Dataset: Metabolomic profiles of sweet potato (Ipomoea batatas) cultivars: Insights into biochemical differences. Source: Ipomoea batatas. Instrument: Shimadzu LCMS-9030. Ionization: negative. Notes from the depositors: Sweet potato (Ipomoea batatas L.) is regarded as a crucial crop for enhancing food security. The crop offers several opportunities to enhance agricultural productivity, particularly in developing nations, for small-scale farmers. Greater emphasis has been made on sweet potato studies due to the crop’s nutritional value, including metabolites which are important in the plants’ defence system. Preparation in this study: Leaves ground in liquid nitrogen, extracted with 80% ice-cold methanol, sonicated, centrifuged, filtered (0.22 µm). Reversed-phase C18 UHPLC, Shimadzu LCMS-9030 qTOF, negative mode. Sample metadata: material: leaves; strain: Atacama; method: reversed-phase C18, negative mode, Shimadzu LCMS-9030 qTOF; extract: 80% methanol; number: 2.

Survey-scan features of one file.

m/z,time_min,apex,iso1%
665.1628,3.68,1.4e3,-
679.1754,3.68,1.3e3,-
485.1774,3.68,1.3e3,-
807.1785,3.68,1.2e3,-
514.1100,3.68,1.1e3,-
913.2042,3.68,1.0e3,-
611.1432,3.68,1.0e3,-
453.0614,3.68,1.0e3,-
485.1097,3.68,1.0e3,-
577.1574,3.68,2.7e3,-
407.0545,3.68,2.2e3,-
965.2578,3.68,2.1e3,58
601.1392,3.68,2.0e3,-
471.1519,3.68,2.0e3,-
911.1915,3.68,1.4e3,-
571.0780,3.68,1.3e3,46
409.0528,3.68,1.1e3,-
841.2077,3.68,2.7e3,-
773.2039,3.68,2.3e3,-
836.2150,3.68,2.3e3,-
726.1761,3.68,1.7e3,-
817.1819,3.68,1.5e3,-
937.2259,3.68,1.5e3,49
721.1583,3.68,1.4e3,-
689.1419,3.68,1.1e3,-
614.1014,3.68,9.9e2,-
739.1905,3.69,4.0e3,50
514.1352,3.69,2.9e3,-
691.1339,3.69,1.9e3,-
751.1570,3.69,1.4e3,70
657.1849,3.69,1.2e3,-
638.2463,3.69,1.0e3,-
727.2474,3.69,2.0e3,41
239.0924,3.69,1.8e3,-
621.1445,3.69,1.7e3,-
743.1838,3.69,1.4e3,63
461.0512,3.69,1.4e3,-
537.1140,3.69,1.3e3,-
952.2425,3.69,1.2e3,-
618.1843,3.69,1.1e3,-
792.1645,3.69,1.0e3,67
675.1730,3.69,1.0e3,-
835.2133,3.69,2.5e3,-
933.2310,3.69,1.8e3,51
903.2118,3.69,1.4e3,55
931.2235,3.69,1.3e3,57
735.2158,3.69,1.3e3,-
365.1818,3.69,1.1e3,-
753.1797,3.69,1.0e3,-
617.1372,3.69,1.0e3,-
505.1015,3.69,9.8e2,-
629.0881,3.70,3.5e3,-
999.2213,3.70,2.8e3,-
898.2111,3.70,1.7e3,-
737.1418,3.70,1.4e3,-
724.1592,3.70,1.4e3,-
207.0509,3.70,1.3e3,-
383.0080,3.70,1.2e3,-
875.2274,3.70,1.0e3,-
899.2259,3.70,4.1e3,-
206.0823,3.70,3.2e3,-
622.1565,3.70,1.5e3,-
842.2107,3.70,1.5e3,-
626.8751,3.70,1.2e3,-
929.2430,3.70,1.2e3,-
551.1404,3.70,1.2e3,-
548.1500,3.70,1.1e3,-
997.2471,3.71,2.7e3,-
619.1682,3.71,2.5e3,-
281.1396,3.71,1.4e3,-
591.1361,3.71,1.4e3,-
927.2166,3.71,1.4e3,-
536.1093,3.71,1.2e3,-
531.0713,3.71,1.2e3,-
595.1318,3.71,4.1e3,-
623.1601,3.71,2.2e3,-
517.1265,3.71,1.8e3,-
876.2225,3.71,1.7e3,-
597.0807,3.71,1.4e3,-
897.1750,3.71,1.4e3,-
737.1370,3.71,1.2e3,-
724.0584,3.71,1.1e3,-
587.2149,3.71,9.9e2,-
979.2346,3.71,4.1e3,51
467.1600,3.71,3.8e3,33
662.1248,3.71,2.3e3,-
791.1650,3.71,2.1e3,70
991.2043,3.71,1.8e3,-
553.2065,3.71,1.8e3,-
427.1256,3.71,1.6e3,-
247.0821,3.71,1.5e3,-
929.2317,3.71,1.4e3,-
429.1784,3.71,1.1e3,-
723.1174,3.72,3.8e3,32
483.1177,3.72,2.3e3,-
498.6050,3.72,1.9e3,-
517.2332,3.72,1.8e3,-
575.0183,3.72,1.7e3,-
557.0944,3.72,1.4e3,-
509.0891,3.72,1.3e3,-
369.1119,3.72,1.3e3,-
620.1706,3.72,1.2e3,-
455.1022,3.72,1.1e3,-
353.0516,3.72,1.0e3,-
874.2335,3.72,2.8e3,-
901.2366,3.72,2.1e3,-
895.2018,3.72,2.1e3,57
527.1266,3.72,1.7e3,-
407.1095,3.72,1.6e3,-
543.1193,3.72,1.4e3,-
563.1807,3.72,1.4e3,50
692.1656,3.72,1.1e3,-
884.2049,3.72,1.1e3,-
495.1764,3.72,1.1e3,-
818.1851,3.72,1.0e3,-
363.0757,3.72,3.9e3,-
421.1366,3.72,3.0e3,-
707.1256,3.72,2.5e3,44
375.1313,3.72,2.2e3,33
757.1992,3.72,2.1e3,-
900.2291,3.72,2.0e3,-
596.1348,3.72,1.5e3,-
463.2555,3.72,1.3e3,-
877.2221,3.72,1.2e3,-
624.9423,3.72,1.2e3,-
667.1535,3.73,2.8e3,-
491.1204,3.73,2.7e3,39
897.2100,3.73,2.7e3,-
535.1284,3.73,2.3e3,-
710.1465,3.73,2.3e3,-
963.2409,3.73,1.7e3,48
779.2053,3.73,1.5e3,-
542.1357,3.73,1.3e3,-
283.0854,3.73,1.1e3,-
533.2283,3.73,1.1e3,-
983.2120,3.73,1.1e3,-
411.0409,3.73,1.0e3,-
495.2458,3.73,9.8e2,-
977.2022,3.74,4.0e3,-
635.1631,3.74,4.0e3,-
313.0721,3.74,3.8e3,-
663.1201,3.74,3.2e3,-
421.1652,3.74,3.2e3,28
593.1510,3.74,1.9e3,-
587.1060,3.74,1.9e3,-
465.1039,3.74,1.9e3,-
801.1903,3.74,1.8e3,-
543.0798,3.74,1.7e3,-
961.2237,3.74,1.7e3,58
931.2546,3.74,1.5e3,-
522.1103,3.74,1.2e3,-
453.1012,3.74,1.2e3,-
614.1290,3.74,1.1e3,-
915.2185,3.74,1.0e3,-
528.1128,3.74,1.0e3,-
364.0788,3.74,9.8e2,-
837.2270,3.74,2.6e3,53
433.2052,3.74,2.5e3,30
737.1913,3.74,1.8e3,-
547.6299,3.74,1.4e3,-
659.1290,3.74,1.4e3,62
601.1771,3.74,1.3e3,-
767.2000,3.74,1.2e3,-
725.1734,3.74,3.6e3,-
678.1758,3.74,2.8e3,61
721.1480,3.74,2.2e3,52
664.1324,3.74,1.7e3,-
488.0970,3.74,1.7e3,-
530.1279,3.74,1.7e3,54
741.1794,3.74,1.6e3,-
697.1590,3.74,1.6e3,-
503.1222,3.74,1.6e3,-
521.0984,3.74,1.4e3,-
543.1229,3.74,1.3e3,-
690.1515,3.74,1.3e3,-
597.1367,3.74,1.0e3,-
559.1095,3.74,9.9e2,-
547.1143,3.75,3.6e3,36
365.0909,3.75,2.3e3,-
978.2056,3.75,2.2e3,-
530.1196,3.75,2.0e3,45
435.0940,3.75,2.0e3,-
692.1586,3.75,1.9e3,-
981.2476,3.75,1.7e3,50
713.1554,3.75,1.6e3,-
653.1727,3.75,1.5e3,-
614.1093,3.75,1.4e3,-
592.1262,3.75,1.4e3,-
637.1725,3.75,1.3e3,-
797.1931,3.75,1.3e3,-
720.1566,3.75,1.3e3,-
423.1625,3.75,1.2e3,-
727.1760,3.75,1.2e3,-
499.1441,3.75,1.0e3,-
663.1387,3.75,3.7e3,-
605.1519,3.75,3.6e3,37
529.1044,3.75,2.6e3,-
546.1303,3.75,2.5e3,-
691.1368,3.75,2.3e3,-
613.1240,3.75,2.3e3,-
